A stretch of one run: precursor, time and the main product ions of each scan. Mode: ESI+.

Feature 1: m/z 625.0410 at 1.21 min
major (>10%): 540.002	622.028	623.032 | minor (<10%): 475.991	477.988	558.014

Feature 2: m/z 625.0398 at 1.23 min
major (>10%): 540.004	622.029	623.032 | minor (<10%): 393.969	477.989	558.015

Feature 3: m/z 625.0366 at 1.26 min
major (>10%): 540.006	622.028	623.031 | minor (<10%): 477.989	558.016

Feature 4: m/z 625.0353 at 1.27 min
major (>10%): 540.005	622.027	623.030 | minor (<10%): 475.995	477.990	558.016

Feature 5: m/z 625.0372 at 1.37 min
major (>10%): 540.005	622.028	623.031 | minor (<10%): 393.969	477.988	558.018

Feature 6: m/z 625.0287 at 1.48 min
major (>10%): 540.006	622.028	623.035 | minor (<10%): 477.988	558.017

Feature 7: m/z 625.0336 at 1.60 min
major (>10%): 540.007	622.031	623.034 | minor (<10%): 477.991	558.018

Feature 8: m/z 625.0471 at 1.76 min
major (>10%): 540.006	622.030	623.033 | minor (<10%): 393.970	475.992	477.991	558.021

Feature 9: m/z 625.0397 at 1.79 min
major (>10%): 540.006	622.030	623.034 | minor (<10%): 477.990	558.020

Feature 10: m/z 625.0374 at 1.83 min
major (>10%): 540.009	622.030	623.034 | minor (<10%): 477.993

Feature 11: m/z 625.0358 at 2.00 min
major (>10%): 540.008	622.029	623.033 | minor (<10%): 477.988	558.014

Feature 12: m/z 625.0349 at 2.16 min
major (>10%): 540.006	622.030	623.034 | minor (<10%): 477.990	558.011

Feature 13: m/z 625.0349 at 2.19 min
major (>10%): 540.003	622.026	623.031 | minor (<10%): 475.992	477.989	558.018

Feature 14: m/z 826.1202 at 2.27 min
major (>10%): 188.070	205.098	622.031	623.033 | minor (<10%): 146.057	189.075	206.094	540.008

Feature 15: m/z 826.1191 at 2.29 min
major (>10%): 188.069	205.096	622.027	623.027 | minor (<10%): 146.062	189.074

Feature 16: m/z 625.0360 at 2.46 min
major (>10%): 540.005	622.029	623.033 | minor (<10%): 393.971	477.990	558.019

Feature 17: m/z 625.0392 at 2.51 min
major (>10%): 540.007	622.028	623.032 | minor (<10%): 393.966	475.988	477.985	541.008	558.015

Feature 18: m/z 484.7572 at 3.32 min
major (>10%): 86.098	129.103	183.113	187.107	188.116	200.137	201.143	228.140	258.139	355.198	357.179	426.230 | minor (<10%): 86.080	112.078	114.114	116.074	155.118	159.093	166.090	215.153	240.136	242.086	269.203	271.134	274.970	297.193	307.170	337.189

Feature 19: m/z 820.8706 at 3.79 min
major (>10%): 175.107	217.082	271.143	289.150	290.153	388.141	418.194	505.222	506.221	562.195	618.309	690.289	765.381	820.869 | minor (<10%): 232.133	244.130	274.112	301.113	313.128	419.198	429.169	546.195	619.288	733.831	762.348	762.836	767.388	811.870

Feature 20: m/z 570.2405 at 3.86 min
major (>10%): 552.221	570.242 | minor (<10%): 81.070	110.059	121.083	130.083	145.054	148.004	156.077	215.142	228.047	258.115	268.187	275.107	279.069	291.132	335.229	400.231	411.258	429.263	498.207	507.203	518.245	537.276	551.224	553.229	554.303	567.346

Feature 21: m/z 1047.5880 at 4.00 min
major (>10%): 462.265	478.264	480.279	481.280	494.259	496.276	498.290	512.267	514.282	516.299	532.295 | minor (<10%): 460.255	463.269	479.263	482.279	497.278	515.286	517.306	530.278	538.281	1031.599

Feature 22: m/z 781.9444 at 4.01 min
major (>10%): 462.266	480.278	481.283	498.289	516.299 | minor (<10%): 463.274	482.281	496.277	499.294	514.291	517.301	533.326	538.285

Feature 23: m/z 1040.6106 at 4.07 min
major (>10%): 480.278	481.278	482.294	498.289	516.298	517.309	538.279	1031.591	1032.592	1033.587 | minor (<10%): 462.260	480.218	483.277	499.289	500.299	518.307	533.324	534.327	539.280	1013.589	1032.505	1034.591	1036.572

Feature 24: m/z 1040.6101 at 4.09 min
major (>10%): 462.266	480.278	481.278	482.279	498.289	516.299	533.323	1031.593	1032.594	1033.584	1034.609 | minor (<10%): 483.276	499.286	500.289	517.301	518.294	534.332	538.276	1031.425	1032.502

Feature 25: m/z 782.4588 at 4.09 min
major (>10%): 462.267	480.280	481.284	498.291	516.303	538.285 | minor (<10%): 463.278	464.272	482.279	499.297	500.287	517.304	533.325

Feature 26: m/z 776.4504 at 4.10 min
major (>10%): 462.267	480.278	481.280	498.288 | minor (<10%): 126.022	463.271	482.281	499.293	516.300

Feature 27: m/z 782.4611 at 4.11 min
major (>10%): 462.268	480.278	481.280	482.278	498.288	499.293	516.301	538.283 | minor (<10%): 126.022	500.304	517.302	533.323

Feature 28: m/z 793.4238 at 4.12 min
major (>10%): 462.267	480.281	481.277	498.286 | minor (<10%): 213.152	295.141	314.156	337.264	338.250	463.264	464.256	480.184	482.256	482.290	499.241	499.293	500.226	502.207	516.300

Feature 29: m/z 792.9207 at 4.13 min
major (>10%): 126.020	462.272	463.274	480.279	481.286	482.278	498.293 | minor (<10%): 337.251	480.225	499.273	538.295

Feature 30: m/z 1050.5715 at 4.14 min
major (>10%): 480.279	481.278	498.289	516.306	538.293	1031.587	1032.601 | minor (<10%): 462.268	463.277	478.263	482.281	499.295	500.282	514.284	516.250	517.300	518.318	533.323	1033.598

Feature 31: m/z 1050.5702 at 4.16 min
major (>10%): 462.269	480.279	481.276	498.292	499.300	514.284	516.303	517.288	532.304	1031.589	1032.607	1033.588	1034.588 | minor (<10%): 126.025	462.230	482.282	496.278	497.281	515.288	518.295	533.324	534.329	538.287	539.281	561.367	783.906	1031.465	1034.513

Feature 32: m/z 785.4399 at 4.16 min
major (>10%): 462.271	480.278	481.281	482.278	498.291	499.300	516.301	517.301	533.320	538.279 | minor (<10%): 463.272	464.264	518.289	534.323	539.290	540.284

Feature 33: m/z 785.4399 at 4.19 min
major (>10%): 462.268	480.278	481.281	482.281	498.290	516.296	538.284 | minor (<10%): 126.021	463.274	499.298	500.295	517.303	533.328	539.289

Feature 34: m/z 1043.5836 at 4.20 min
major (>10%): 462.261	480.276	481.279	482.288	498.286	499.296	516.301	517.299	538.277	1031.590	1032.600	1033.599 | minor (<10%): 463.265	518.302	519.309	533.340	539.287	1034.597

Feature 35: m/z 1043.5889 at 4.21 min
major (>10%): 462.269	480.276	481.282	482.271	498.287	499.289	516.296	517.302	538.282	1031.586	1032.595	1033.604 | minor (<10%): 480.157	483.292	514.285	533.326	539.284	1034.584	1035.610

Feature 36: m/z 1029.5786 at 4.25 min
major (>10%): 462.269	480.280	481.283	498.291 | minor (<10%): 463.274	482.280	499.294	516.301

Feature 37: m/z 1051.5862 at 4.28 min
major (>10%): 478.264	479.273	480.278	481.284	496.279	498.288	499.289	514.284	515.288	516.301	517.299	531.300	532.298	533.302	534.301	538.279	1031.587	1032.598	1033.596 | minor (<10%): 462.273	482.294	500.291	532.239	537.270	539.281	1029.585	1047.574	1048.584

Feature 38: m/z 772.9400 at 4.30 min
major (>10%): 462.269	478.264	480.280	481.282	496.274	497.279	498.283	514.284	515.288 | minor (<10%): 126.022	460.250	479.265	482.286	499.292	516.295

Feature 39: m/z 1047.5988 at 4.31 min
major (>10%): 478.264	480.275	481.285	496.275	497.282	498.292	499.297	514.288	515.299	516.299	520.275	530.279	531.311	532.298	533.303	534.294	536.270	1011.555	1027.557	1028.586	1029.577	1030.578	1031.593	1045.581	1047.605 | minor (<10%): 1010.557	1011.610	1032.596

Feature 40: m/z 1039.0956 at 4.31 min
major (>10%): 462.273	479.267	480.276	481.272	496.271	497.274	498.290	514.284	515.300	516.309	530.271	531.309	532.300	533.298	536.261	1009.552	1010.557	1011.565	1027.555	1029.580	1030.578	1031.594 | minor (<10%): 478.254	499.269	500.283	520.266	1013.547	1028.565

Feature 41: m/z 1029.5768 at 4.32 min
major (>10%): 462.269	478.265	480.278	496.275	497.278	498.284	514.286 | minor (<10%): 460.254	481.282	515.292

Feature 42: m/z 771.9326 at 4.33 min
major (>10%): 462.270	478.266	480.279	496.276	497.281	498.286	514.289 | minor (<10%): 460.253	463.280	479.267	481.282

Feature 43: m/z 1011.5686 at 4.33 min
major (>10%): 462.273	480.280	481.288	496.276	498.295	499.302 | minor (<10%): 126.021	337.258	386.209	463.277	497.286	500.293

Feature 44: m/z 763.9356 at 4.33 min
major (>10%): 126.021	462.270	463.271	478.255	480.277	481.280	496.276	497.287	498.290	499.291	500.287	514.278 | minor (<10%): 208.043	237.140	337.257	356.198	372.273	373.275	450.261	460.246	464.274	480.234	482.276	497.238	501.304	516.340	622.046

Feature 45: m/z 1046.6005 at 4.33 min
major (>10%): 462.266	480.282	481.278	496.273	497.279	498.289	514.288	515.294	516.308	531.310	532.312	533.306	536.270	537.262	1011.555	1027.551	1029.580	1031.586 | minor (<10%): 478.268	479.273	499.262	499.300	1009.536	1010.551	1013.570	1028.566	1030.579	1032.595

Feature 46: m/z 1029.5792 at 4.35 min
major (>10%): 462.271	463.273	478.268	480.282	481.284	496.277	497.280	498.290	514.289 | minor (<10%): 126.023	482.284	499.295	515.300	516.301

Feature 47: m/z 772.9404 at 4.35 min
major (>10%): 462.268	463.272	478.269	480.278	481.281	496.276	497.277	498.288	514.285 | minor (<10%): 126.022	335.240	337.260	353.248	371.259	460.257	479.277	480.222	482.281	496.221	499.305	516.307	517.303

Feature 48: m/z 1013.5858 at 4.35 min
major (>10%): 462.270	478.265	480.281	481.291	496.277	497.277	498.292	499.299 | minor (<10%): 126.022	337.250	386.199	463.273	479.267	496.213	500.294	514.287

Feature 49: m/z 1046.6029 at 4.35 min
major (>10%): 463.264	480.281	496.272	497.277	498.285	514.287	515.295	531.307	532.297	533.324	991.546	1011.577 | minor (<10%): 478.265	499.287	516.293	517.227	518.246	520.278	531.231	534.297	665.348	884.548	886.528	1009.582	1012.567	1029.517	1029.565	1031.600

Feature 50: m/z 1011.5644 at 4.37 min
major (>10%): 478.263	480.279	496.275	497.277	498.288	499.293 | minor (<10%): 462.268	479.270	481.284	500.293

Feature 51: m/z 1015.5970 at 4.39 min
major (>10%): 462.268	463.271	464.281	480.278	481.282	496.273	498.289	499.293	516.300	517.303 | minor (<10%): 337.252	465.284	478.264	482.283	500.292	514.287	518.300	1015.601

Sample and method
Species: Mus musculus
Instrument: maXis
Background: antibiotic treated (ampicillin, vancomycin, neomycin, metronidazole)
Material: blood
Treatment: gavage of Taurocholic acid
Health: healthy
Extract: methanol-water (7:3)
Method: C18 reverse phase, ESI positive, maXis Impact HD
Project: Antibiotic Mice All Tissue
